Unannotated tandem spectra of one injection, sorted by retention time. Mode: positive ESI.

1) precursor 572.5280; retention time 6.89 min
major, over 30% | 526.5063
moderate, 5 to 30% | 256.9152 270.1175 278.9510 302.9434 360.9507 413.1320 466.7025 497.3486 528.5026

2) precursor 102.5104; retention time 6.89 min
major, over 30% | 79.0198 88.0253 97.0291
moderate, 5 to 30% | 89.0254 99.1270
minor, up to 5% | 81.9938 91.0413 91.9982 100.0326

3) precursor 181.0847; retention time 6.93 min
major, over 30% | 113.9638 139.9642 141.9598 157.9336 157.9752 181.0828
moderate, 5 to 30% | 97.9699 139.1141 139.9276 176.9803

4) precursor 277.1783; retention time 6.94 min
major, over 30% | 277.1782
moderate, 5 to 30% | 121.0702 139.0000 167.0255 183.0957 185.0158 185.0802 201.9592 231.9347 235.9823

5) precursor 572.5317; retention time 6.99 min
major, over 30% | 526.5057
moderate, 5 to 30% | 95.0105 131.0024 185.9508 219.0367 260.0946 275.9576 328.9680 379.0544 462.0203

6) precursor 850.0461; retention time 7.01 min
major, over 30% | 807.9993
moderate, 5 to 30% | 175.9873 236.9687 243.9451 248.9139 359.9493 429.0580 675.9698 809.0027 850.0444

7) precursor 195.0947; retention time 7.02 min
major, over 30% | 84.9628 109.9599 123.0408 131.0018 135.0458 149.0162 150.0474 153.9490 167.0226 171.9669

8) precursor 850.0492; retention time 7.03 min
major, over 30% | 807.9999
moderate, 5 to 30% | 175.9883 228.9115 675.9878 808.9971 850.0485
minor, up to 5% | 120.9972 129.9727 631.3297 810.9973

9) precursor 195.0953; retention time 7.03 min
major, over 30% | 98.9873 135.0452 138.0637 153.9525 154.9697 171.9573
moderate, 5 to 30% | 107.9621 154.9408 160.0533 167.9852

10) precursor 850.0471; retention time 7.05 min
major, over 30% | 808.0037
moderate, 5 to 30% | 227.9236 251.0549 271.0459 297.9258 412.2795 451.9544 452.9988 809.0033 850.0444

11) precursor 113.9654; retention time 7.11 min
major, over 30% | 91.0025 92.0024 113.9644
moderate, 5 to 30% | 83.0605 90.9509 92.9525 101.0043 103.0965 104.0110 108.9601

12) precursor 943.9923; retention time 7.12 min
major, over 30% | 943.9931
moderate, 5 to 30% | 151.1128 303.0098 305.1363 404.8038 629.7315 639.8099 714.2841 745.8333 851.0021

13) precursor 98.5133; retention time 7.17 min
major, over 30% | 87.0048 96.0105
moderate, 5 to 30% | 78.0015 95.0339 97.0095
minor, up to 5% | 88.8928

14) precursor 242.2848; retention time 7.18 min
major, over 30% | 242.2862
moderate, 5 to 30% | 109.1018 113.0617 127.0772 139.0371 141.8885 142.9809 143.1013 157.0138 203.8922

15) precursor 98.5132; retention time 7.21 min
major, over 30% | 87.0064 96.0098
moderate, 5 to 30% | 78.0000 79.0210 88.0047

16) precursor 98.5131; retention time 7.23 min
major, over 30% | 87.0049 96.0103
moderate, 5 to 30% | 77.9997

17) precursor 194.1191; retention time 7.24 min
major, over 30% | 107.9623 109.9600 151.9501 153.9497 169.9603 194.1176
moderate, 5 to 30% | 98.0074 131.0048 138.0715 185.0230

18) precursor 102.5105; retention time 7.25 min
major, over 30% | 79.0197 88.0244 97.0295
minor, up to 5% | 97.0790 98.0309

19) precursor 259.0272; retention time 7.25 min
major, over 30% | 149.0121 166.9808 167.0297 177.0081 223.0482
moderate, 5 to 30% | 129.0553 131.0023 184.9893 202.9983 205.0385

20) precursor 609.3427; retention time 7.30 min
major, over 30% | 609.3414
moderate, 5 to 30% | 191.8567 212.9292 269.9897 327.9885 342.0986 382.0304 463.0127 480.3786 481.8603

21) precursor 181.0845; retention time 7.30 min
major, over 30% | 79.0543 90.8952 97.9700 113.9638 125.9651 131.9731 141.9600 152.9530 153.9664 165.0897

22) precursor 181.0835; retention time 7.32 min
major, over 30% | 123.0800 141.9611 159.9709 181.0838
moderate, 5 to 30% | 98.9480 134.9996 139.9232 139.9890 150.9747 155.9300

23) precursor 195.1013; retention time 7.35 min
major, over 30% | 167.0716 195.0992
moderate, 5 to 30% | 95.0544 121.0321 135.0448 136.0496 139.0412 153.9512 168.0706 171.9576

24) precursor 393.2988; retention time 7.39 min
major, over 30% | 393.2945
moderate, 5 to 30% | 157.0162 166.8663 186.9266 195.0283 201.0597 211.0692 253.9783 287.0835 316.9759

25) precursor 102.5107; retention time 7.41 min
major, over 30% | 79.0193 88.0239
moderate, 5 to 30% | 97.0303
minor, up to 5% | 79.1008 85.0280 88.0894

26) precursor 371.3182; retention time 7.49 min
major, over 30% | 129.0560
moderate, 5 to 30% | 85.0322 95.0861 160.0315 163.9763 206.9827 268.2680 272.9430 313.2069 369.2027

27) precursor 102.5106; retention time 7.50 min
major, over 30% | 79.0190 88.0246 97.0294
moderate, 5 to 30% | 82.0235
minor, up to 5% | 78.9464 89.0235 101.0048

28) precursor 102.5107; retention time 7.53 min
major, over 30% | 88.0245 97.0295
moderate, 5 to 30% | 79.0209
minor, up to 5% | 78.9730 89.0245 90.0205

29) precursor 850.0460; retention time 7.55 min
major, over 30% | 808.0050
moderate, 5 to 30% | 131.0005 139.0084 235.0978 262.9283 543.9583 588.3210 675.9838 809.0013 850.0428

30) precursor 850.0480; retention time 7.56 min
major, over 30% | 807.9996
moderate, 5 to 30% | 227.9295 231.9483 245.9366 302.9742 319.9342 599.7812 695.9783 809.0078 850.0568

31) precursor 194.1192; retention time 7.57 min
major, over 30% | 135.0473 194.1214
moderate, 5 to 30% | 107.9629 109.9613 131.0003 134.9626 146.9569 151.9494 164.9856 165.0108

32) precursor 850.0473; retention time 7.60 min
major, over 30% | 808.0089
moderate, 5 to 30% | 225.9297 227.9286 245.9362 483.5070 543.9554 583.9731 675.9804 808.9931 850.0541

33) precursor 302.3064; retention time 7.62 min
major, over 30% | 302.3079
moderate, 5 to 30% | 97.0688 106.0905 112.9236 212.9720 212.9982 221.8869 232.0229 267.0282 284.2915

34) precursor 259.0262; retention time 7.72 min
major, over 30% | 131.0031 149.0152
moderate, 5 to 30% | 80.9478 85.0693 120.9170 132.0030 166.9725 189.0484 223.0524 237.1371

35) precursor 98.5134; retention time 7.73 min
major, over 30% | 87.0055 96.0113
moderate, 5 to 30% | 75.0048 77.0015 77.9967 81.0439 83.9366 88.0263 97.0115

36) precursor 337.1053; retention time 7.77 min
major, over 30% | 337.1080
moderate, 5 to 30% | 83.0878 153.0171 156.9854 216.0651 237.9314 251.1287 290.8524 312.9394 316.8375

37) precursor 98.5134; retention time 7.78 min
major, over 30% | 87.0048 96.0097
moderate, 5 to 30% | 82.0673 88.0096 97.0132

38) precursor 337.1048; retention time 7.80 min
major, over 30% | 335.2200 337.1066
moderate, 5 to 30% | 99.9896 167.0137 177.0114 177.0823 181.9777 186.9380 289.0893 295.0218

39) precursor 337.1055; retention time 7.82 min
major, over 30% | 337.1028
moderate, 5 to 30% | 143.0312 163.0340 186.9931 196.1219 220.9038 255.0882 267.1241 294.0517 303.3075

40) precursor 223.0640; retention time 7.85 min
major, over 30% | 141.9577 182.9495 186.9899 200.9701 223.0636
moderate, 5 to 30% | 114.9505 130.9995 159.9450 166.0119 204.0142

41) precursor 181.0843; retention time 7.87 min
major, over 30% | 123.0439 123.0809 139.9247 181.0862
moderate, 5 to 30% | 95.0900 97.9727 113.9658 134.9409 140.9695 141.9561

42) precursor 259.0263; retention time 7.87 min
major, over 30% | 131.0038 184.9921 223.0476
moderate, 5 to 30% | 141.0785 142.9816 146.8598 149.0142 164.9315 166.9822 259.0244

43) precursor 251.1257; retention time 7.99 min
major, over 30% | 251.1277
moderate, 5 to 30% | 97.1012 113.0627 123.0417 162.0348 177.0046 199.0844 200.7833 231.1349 231.1534

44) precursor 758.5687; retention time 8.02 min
major, over 30% | 184.0780 758.5748
moderate, 5 to 30% | 149.0246 175.0395 227.0580 249.0722 384.0435 425.0280 561.9606 571.8890

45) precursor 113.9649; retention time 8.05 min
major, over 30% | 91.0018 113.9640
moderate, 5 to 30% | 90.9485 92.0001 108.9601 110.0124
minor, up to 5% | 102.8541

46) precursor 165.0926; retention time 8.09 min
major, over 30% | 84.9604 137.0596 165.0926
moderate, 5 to 30% | 105.0763 109.1028 130.9988 147.0887 149.0196 153.0198 161.0461

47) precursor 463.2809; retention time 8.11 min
major, over 30% | 243.1365
moderate, 5 to 30% | 128.0637 231.9343 256.9256 280.0846 329.0040 358.0087 376.8344 415.7187 458.1634

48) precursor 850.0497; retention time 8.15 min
major, over 30% | 808.0020
moderate, 5 to 30% | 175.9884 299.9296 563.9665 661.4542 675.9757 678.8655 809.0156
minor, up to 5% | 288.0015 438.8494

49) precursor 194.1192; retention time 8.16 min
major, over 30% | 109.9596 151.9530 194.1200
moderate, 5 to 30% | 83.0217 107.9602 131.0024 139.0027 148.0760 167.0566 169.9606

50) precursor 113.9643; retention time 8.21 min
major, over 30% | 81.9965 91.9980 113.9638
moderate, 5 to 30% | 90.9485 91.0040 96.9398 100.0072 102.0102 103.0082 110.0164

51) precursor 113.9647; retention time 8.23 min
major, over 30% | 81.9964 91.0035 100.0057 113.9643
moderate, 5 to 30% | 83.0651 86.9942 92.0009 94.0235 100.0287 110.9546

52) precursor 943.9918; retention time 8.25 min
major, over 30% | 943.9954
moderate, 5 to 30% | 166.0494 312.1548 362.9066 533.0184 571.3688 607.5203 651.7331 674.4525 716.6804

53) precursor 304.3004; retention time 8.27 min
major, over 30% | 83.0514 91.0565 92.0538 111.0473 182.9763 184.9894 204.9248 212.2395 285.2283
moderate, 5 to 30% | 121.1012

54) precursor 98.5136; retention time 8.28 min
major, over 30% | 87.0050 96.0098
moderate, 5 to 30% | 78.0006 81.9596 95.0139 97.0096

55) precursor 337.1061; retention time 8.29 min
major, over 30% | 337.1051
moderate, 5 to 30% | 81.0727 99.9915 109.1006 181.0862 192.9091 196.9110 280.1035 295.2206 321.3166

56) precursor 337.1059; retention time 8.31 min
major, over 30% | 337.1034
moderate, 5 to 30% | 86.0587 99.1168 114.1094 137.0611 204.1888 262.0254 277.1638 331.2092 335.2195

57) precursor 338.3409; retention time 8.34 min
major, over 30% | 338.3449
moderate, 5 to 30% | 156.0355 168.9758 170.1537 190.0425 202.9673 204.9307 251.9852 296.9404 303.3108

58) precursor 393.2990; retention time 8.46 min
major, over 30% | 393.2990
moderate, 5 to 30% | 149.0289 184.9465 197.0478 206.9693 262.9673 267.0011 360.3094 370.1875 391.2425

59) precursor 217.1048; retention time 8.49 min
major, over 30% | 217.1078
moderate, 5 to 30% | 95.0685 150.0609 151.9426 152.9723 174.9576 178.0216 184.9799 192.9643 203.0680

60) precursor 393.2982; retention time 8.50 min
major, over 30% | 170.9644 223.0536 234.9295 303.9577 306.9272 316.9714 327.2258 333.2074 377.0268 391.1953

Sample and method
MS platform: maXis 4G
This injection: run type: blank
Dataset: Nobel twin study blood plasma
